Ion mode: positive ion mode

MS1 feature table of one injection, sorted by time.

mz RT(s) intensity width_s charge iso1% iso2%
182.962 970 2.4e1 7 - - -
284.910 970 1.3e1 5 - - -
564.534 970 6.4e1 15 - - -
576.533 970 6.1e1 5 - - -
184.988 970 4.5e1 8 - - -
617.412 970 4.5e1 6 - - -
609.601 970 4.2e1 6 - - -
537.510 970 3.1e1 15 - - -
496.467 970 3.1e1 7 - - -
103.956 970 2.9e1 7 - - -
509.465 970 2.3e1 6 - - -
564.545 971 7.1e1 15 - - -
568.569 971 6.2e1 7 - - -
550.524 971 5.6e1 10 - - -
574.519 971 4.2e1 11 - - -
657.598 971 2.9e1 3 - - -
583.596 971 2.8e1 4 - - -
528.547 971 2.6e1 4 - - -
684.636 971 2.1e1 4 - - -
102.130 971 2.1e1 5 - - -
413.265 971 2.1e1 3 - - -
682.684 971 1.6e1 4 - - -
545.474 971 1.4e1 4 - - -
566.553 971 7.3e1 6 - - -
632.592 971 5.9e1 8 - - -
146.981 971 4.9e1 22 - - -
524.505 971 4.7e1 5 - - -
674.639 971 4.6e1 6 - - -
581.574 971 4.3e1 7 - - -
548.503 971 3.9e1 8 - - -
401.291 971 2.5e1 6 - - -
284.297 971 2.2e1 3 - - -
547.482 972 2.9e1 5 - - -
550.533 972 5.1e1 5 - - -
658.614 972 4.3e1 6 - - -
593.578 972 3.4e1 4 - - -
537.505 972 2.9e1 4 - - -
615.403 972 2.3e1 3 - - -
507.462 972 2.0e1 6 - - -
144.981 973 7.5e1 8 - - -
582.583 973 5.8e1 5 - - -
311.316 973 4.5e1 5 - - -
664.668 973 4.2e1 5 - - -
560.509 973 3.7e1 9 - - -
140.994 973 3.3e1 3 - - -
111.520 973 2.8e1 13 - - -
559.481 973 2.2e1 4 - - -
290.207 973 7.1e1 4 - - -
620.593 973 6.2e1 6 - - -
268.228 973 5.9e1 3 - - -
554.557 973 5.8e1 7 - - -
672.636 973 4.2e1 7 - - -
588.530 973 4.1e1 4 - - -
512.507 973 2.8e1 3 - - -
546.499 973 2.6e1 4 - - -
655.598 973 2.2e1 3 - - -
602.543 974 4.5e1 9 - - -
686.637 974 3.4e1 7 - - -
671.613 974 3.2e1 8 - - -
539.508 974 3.0e1 4 - - -
228.193 974 2.9e1 5 - - -
629.565 974 2.7e1 9 - - -
611.616 974 2.0e1 3 - - -
664.481 974 1.8e1 4 - - -
585.504 974 1.6e1 3 - - -
562.527 974 5.4e1 17 - - -
577.541 974 4.2e1 3 - - -
250.179 974 3.3e1 8 - - -
575.527 974 3.0e1 4 - - -
600.544 974 3.0e1 4 - - -
639.640 974 2.7e1 3 - - -
720.696 974 2.3e1 4 - - -
625.625 974 2.2e1 5 - - -
580.571 975 6.7e1 12 - - -
676.652 975 4.8e1 23 - - -
630.592 975 4.6e1 4 - - -
561.514 975 2.3e1 5 - - -
568.569 975 7.1e1 17 - - -
622.613 975 6.1e1 11 - - -
595.587 975 3.9e1 9 - - -
631.591 975 3.5e1 2 - - -
667.688 976 1.7e1 6 - - -
650.640 976 5.8e1 14 - - -
664.642 976 4.9e1 3 - - -
663.649 976 3.4e1 6 - - -
103.957 976 3.1e1 11 - - -
549.496 976 2.9e1 6 - - -
644.602 977 4.2e1 4 - - -
588.547 977 4.2e1 10 - - -
648.631 977 6.5e1 24 - - -
618.586 977 5.8e1 21 - - -
678.668 977 5.5e1 7 - - -
538.530 977 4.6e1 11 - - -
561.503 977 3.4e1 4 - - -
529.417 977 1.8e1 6 - - -
628.190 978 5.6e1 3 - - -
182.189 978 4.5e1 21 - - -
688.649 978 4.2e1 7 - - -
690.657 978 3.8e1 4 - - -
112.089 978 2.8e1 10 - - -
580.571 978 6.9e1 22 - - -
632.608 978 6.5e1 4 - - -
633.598 978 4.2e1 8 - - -
401.282 978 2.9e1 11 - - -
217.109 978 1.5e1 5 - - -
590.555 979 6.1e1 9 - - -
650.654 979 4.3e1 5 - - -
143.959 979 3.6e1 3 - - -
589.536 979 3.5e1 5 - - -
555.566 979 2.6e1 9 - - -
558.483 979 2.1e1 4 - - -
630.585 979 5.6e1 21 - - -
593.565 979 4.9e1 9 - - -
617.563 979 4.2e1 11 - - -
591.556 979 4.1e1 7 - - -
565.542 979 3.8e1 6 - - -
642.585 979 3.2e1 3 - - -
112.517 979 1.6e1 10 - - -
620.600 980 7.3e1 6 - - -
566.555 980 6.8e1 29 - - -
550.526 980 6.4e1 6 - - -
582.589 980 5.7e1 9 - - -
607.585 980 5.4e1 6 - - -
577.540 980 4.2e1 11 - - -
603.558 980 3.8e1 7 - - -
512.517 980 3.8e1 6 - - -
601.524 980 3.2e1 11 - - -
494.469 980 2.0e1 5 - - -
554.547 980 5.9e1 11 - - -
674.642 980 5.2e1 15 - - -
638.641 980 5.1e1 6 - - -
524.510 980 4.2e1 10 - - -
656.596 980 3.7e1 13 - - -
586.517 980 3.2e1 4 - - -
385.288 980 3.1e1 4 - - -
763.496 980 2.2e1 4 - - -
655.576 980 2.1e1 5 - - -
594.584 981 7.7e1 7 - - -
645.601 981 3.4e1 7 - - -
319.297 981 2.8e1 3 - - -
357.262 981 2.4e1 4 - - -
424.369 981 1.8e1 4 - - -
596.601 981 5.9e1 6 1 41 -
602.555 981 5.5e1 6 - - -
406.331 981 5.3e1 11 - - -
621.594 981 4.8e1 6 - - -
657.590 981 2.9e1 6 - - -
598.630 981 2.2e1 5 - - -
927.227 981 2.1e1 13 - - -
273.159 981 1.6e1 5 - - -
562.531 982 5.2e1 8 - - -
643.577 982 3.0e1 4 - - -
559.481 982 2.7e1 7 - - -
730.711 982 2.2e1 6 - - -
145.953 982 1.5e1 6 - - -
445.323 982 3.0e1 6 - - -
569.582 982 2.9e1 4 - - -
691.671 982 2.8e1 4 - - -
547.493 982 2.6e1 4 - - -
712.658 982 2.3e1 7 - - -
484.480 982 2.2e1 8 - - -
470.459 982 1.4e1 5 - - -
578.557 983 6.4e1 8 - - -
522.496 983 4.4e1 8 - - -
644.593 983 4.3e1 11 - - -
925.642 983 3.1e1 4 - - -
716.682 983 3.0e1 6 - - -
686.663 983 2.7e1 3 - - -
549.516 983 2.7e1 4 - - -
555.557 983 2.5e1 4 - - -
102.128 983 2.1e1 12 - - -
521.467 983 2.1e1 9 - - -
659.599 983 3.8e1 3 - - -
719.655 983 3.0e1 4 - - -
668.588 983 2.5e1 4 - - -
223.987 983 1.7e1 6 - - -
736.757 983 1.6e1 3 - - -
604.570 984 6.2e1 16 - - -
706.708 984 4.4e1 8 - - -
678.671 984 4.1e1 5 - - -
512.497 984 3.2e1 4 - - -
443.326 984 2.5e1 3 - - -
507.461 984 2.3e1 5 - - -
140.994 984 1.8e1 10 - - -
611.499 984 1.6e1 5 - - -
572.414 984 1.4e1 4 - - -
582.580 984 5.8e1 8 - - -
624.627 984 5.7e1 16 - - -
564.537 984 5.5e1 7 - - -
660.628 984 4.9e1 22 - - -
583.592 984 3.0e1 6 - - -
143.962 984 2.7e1 10 - - -
485.356 984 2.6e1 4 - - -
528.400 984 1.9e1 4 - - -
611.638 984 1.8e1 4 - - -
588.535 985 4.8e1 17 - - -
560.507 985 3.1e1 5 - - -
671.606 985 3.1e1 3 - - -
103.959 985 2.8e1 4 - - -
533.350 985 1.4e1 6 - - -
636.629 985 5.9e1 24 - - -
585.499 985 1.7e1 4 - - -
877.649 985 1.6e1 4 - - -
566.566 986 5.9e1 4 - - -
638.630 986 5.4e1 12 - - -
579.550 986 5.3e1 12 - - -
619.580 986 4.7e1 4 - - -
535.490 986 2.7e1 12 - - -
689.652 986 2.5e1 4 - - -
538.525 986 5.8e1 5 - - -
635.601 986 3.9e1 4 - - -
534.488 986 3.6e1 10 - - -
647.613 986 3.4e1 7 - - -
702.682 986 2.8e1 4 - - -
399.304 986 2.5e1 5 - - -
668.698 986 2.1e1 3 - - -
527.535 986 1.7e1 4 - - -
384.335 986 1.7e1 4 - - -
335.276 986 1.6e1 6 - - -
410.346 986 1.4e1 3 - - -
594.587 987 7.2e1 5 1 58 77
593.577 987 5.2e1 8 - - -
548.509 987 3.8e1 25 - - -
143.958 987 3.0e1 4 - - -
561.505 987 2.7e1 6 - - -
546.488 987 2.5e1 7 - - -
567.558 987 4.7e1 6 - - -
649.619 987 4.4e1 6 - - -
540.536 987 4.3e1 4 - - -
670.615 987 2.5e1 4 - - -
687.636 987 2.4e1 9 - - -
732.698 987 2.0e1 6 - - -
590.551 988 7.3e1 8 - - -
576.539 988 6.1e1 4 - - -
336.319 988 4.4e1 4 - - -
574.519 988 4.3e1 4 - - -
551.519 988 4.2e1 9 - - -
102.128 988 2.2e1 4 - - -
341.260 988 1.9e1 4 - - -
422.371 988 1.4e1 3 - - -
618.587 988 6.4e1 16 - - -
562.520 988 4.9e1 6 - - -
616.575 988 4.3e1 4 - - -
678.679 988 4.3e1 6 - - -
512.506 988 3.2e1 7 - - -
484.376 988 2.4e1 4 - - -
579.556 989 5.4e1 15 - - -
602.554 989 4.3e1 3 - - -
623.615 989 4.3e1 6 - - -
788.602 989 4.1e1 4 - - -
184.986 989 2.6e1 6 - - -
557.460 989 2.2e1 5 - - -
790.618 989 1.6e1 5 - - -
675.510 989 1.4e1 4 - - -
765.510 989 1.4e1 6 - - -
644.601 989 5.0e1 10 - - -
536.507 989 4.1e1 16 - - -
511.498 989 1.7e1 7 - - -
424.363 989 1.6e1 3 - - -
129.989 989 1.6e1 8 - - -
526.533 990 3.4e1 5 - - -
401.291 990 3.3e1 2 - - -
700.646 990 3.3e1 3 - - -
573.506 990 2.5e1 7 - - -
626.536 990 2.5e1 5 - - -
697.646 990 2.3e1 6 - - -
454.406 990 1.8e1 3 - - -
729.682 990 1.6e1 3 - - -
415.305 990 1.4e1 4 - - -
578.549 990 6.6e1 4 - - -
534.498 990 3.2e1 9 - - -
583.595 990 2.3e1 4 - - -
407.325 990 1.7e1 5 - - -
633.593 991 4.5e1 8 - - -
642.575 991 3.7e1 6 - - -
484.478 991 2.3e1 5 - - -
544.460 991 1.6e1 6 - - -
477.407 991 1.4e1 5 - - -
438.374 991 1.4e1 5 - - -
596.608 991 6.2e1 9 - - -
813.502 991 4.6e1 4 1 47 -
551.532 991 4.1e1 5 - - -
540.545 991 3.9e1 8 - - -
522.500 991 3.2e1 4 - - -
546.479 991 2.5e1 6 - - -
714.575 991 2.1e1 3 - - -
735.671 991 1.9e1 7 - - -
606.584 992 7.5e1 39 - - -
658.596 992 4.8e1 6 - - -
146.982 992 4.4e1 25 - - -
614.561 992 4.0e1 5 - - -
720.692 992 3.2e1 3 - - -
615.549 992 3.2e1 8 - - -
112.086 992 2.4e1 16 - - -
394.351 992 1.6e1 3 - - -
250.177 992 1.5e1 4 - - -
662.634 992 5.6e1 9 - - -
653.666 992 2.3e1 5 - - -
740.690 992 1.5e1 5 - - -
539.528 993 2.8e1 7 - - -
445.324 993 2.6e1 3 - - -
604.563 993 6.2e1 12 - - -
631.582 993 4.7e1 12 - - -
594.588 994 6.4e1 5 - - -
578.557 994 6.4e1 4 - - -
645.586 994 4.9e1 8 - - -
401.287 994 3.5e1 5 - - -
661.470 994 3.5e1 4 - - -
563.517 994 3.2e1 5 - - -
380.339 994 2.5e1 16 - - -
385.287 994 2.3e1 4 - - -
564.547 994 5.2e1 3 - - -
676.643 994 5.0e1 5 - - -
565.539 994 4.8e1 12 - - -
576.545 994 4.3e1 4 - - -
684.611 994 3.0e1 5 - - -
634.614 995 6.5e1 26 - - -
593.569 995 4.8e1 3 - - -
688.647 995 3.5e1 2 - - -
103.957 995 2.6e1 28 - - -
336.308 995 2.2e1 3 - - -
595.587 996 5.1e1 13 - - -
609.598 996 4.9e1 7 - - -
587.528 996 4.1e1 11 - - -
391.292 996 3.3e1 4 - - -
413.269 996 3.0e1 3 - - -
517.433 996 2.1e1 4 - - -
407.329 996 1.5e1 6 - - -
632.598 996 6.2e1 22 - - -
612.507 996 4.9e1 4 - - -
607.586 996 4.4e1 5 - - -
672.620 996 3.8e1 3 - - -
184.987 996 1.4e1 5 - - -
335.279 996 1.4e1 4 - - -
552.541 997 6.0e1 6 - - -
621.595 997 5.6e1 10 - - -
182.192 997 5.3e1 15 - - -
706.690 997 3.6e1 9 - - -
313.235 997 3.2e1 4 - - -
575.522 997 3.0e1 5 - - -
510.490 997 3.0e1 7 - - -
699.603 997 2.9e1 8 - - -
708.511 997 2.8e1 10 - - -
718.690 997 2.8e1 9 - - -
496.478 997 2.1e1 4 - - -
703.685 997 2.0e1 5 - - -
757.665 997 1.6e1 6 - - -
650.639 998 7.0e1 11 - - -
580.562 998 6.9e1 4 - - -
636.620 998 5.7e1 5 - - -
622.621 998 5.6e1 3 - - -
590.556 998 5.3e1 9 - - -
582.575 998 5.0e1 5 - - -
658.620 998 4.6e1 4 - - -
651.629 998 4.0e1 4 - - -
623.614 998 4.0e1 5 - - -
589.530 998 3.5e1 4 - - -
675.637 998 3.1e1 2 - - -
627.522 998 2.1e1 3 - - -
678.669 998 5.1e1 4 - - -
565.547 998 4.7e1 4 - - -
581.569 998 4.6e1 17 - - -
526.523 998 3.0e1 3 - - -
532.478 998 2.0e1 5 - - -
642.586 999 3.8e1 10 - - -
539.516 999 2.8e1 4 - - -
487.360 999 2.6e1 7 - - -
608.603 999 6.9e1 17 - - -
568.562 999 6.9e1 5 - - -
664.661 999 5.5e1 4 - - -
564.537 999 5.4e1 7 - - -
596.606 999 4.9e1 8 - - -
644.591 999 4.7e1 4 - - -
593.558 999 4.6e1 4 - - -
629.558 999 3.7e1 4 - - -
643.577 999 3.2e1 14 - - -
556.562 999 3.2e1 3 - - -
683.621 999 2.9e1 6 - - -
553.529 1000 4.5e1 6 - - -
406.325 1000 3.6e1 2 - - -
529.413 1000 2.9e1 9 - - -
740.661 1000 2.3e1 5 - - -
691.682 1000 1.9e1 4 - - -
384.347 1000 1.4e1 5 - - -
554.546 1000 5.3e1 4 - - -
605.566 1000 4.5e1 3 - - -
619.581 1000 3.9e1 6 - - -
102.128 1000 3.8e1 16 - - -
657.592 1000 3.2e1 5 - - -
698.628 1000 2.6e1 8 - - -
399.308 1000 2.5e1 5 - - -
655.582 1000 2.4e1 7 - - -
641.572 1000 2.3e1 6 - - -
438.377 1000 2.0e1 8 - - -
562.515 1001 4.3e1 7 - - -
651.644 1001 3.6e1 4 - - -
521.477 1001 1.9e1 5 - - -
464.413 1001 1.6e1 4 - - -
633.591 1001 4.6e1 5 - - -
574.526 1001 3.7e1 6 - - -
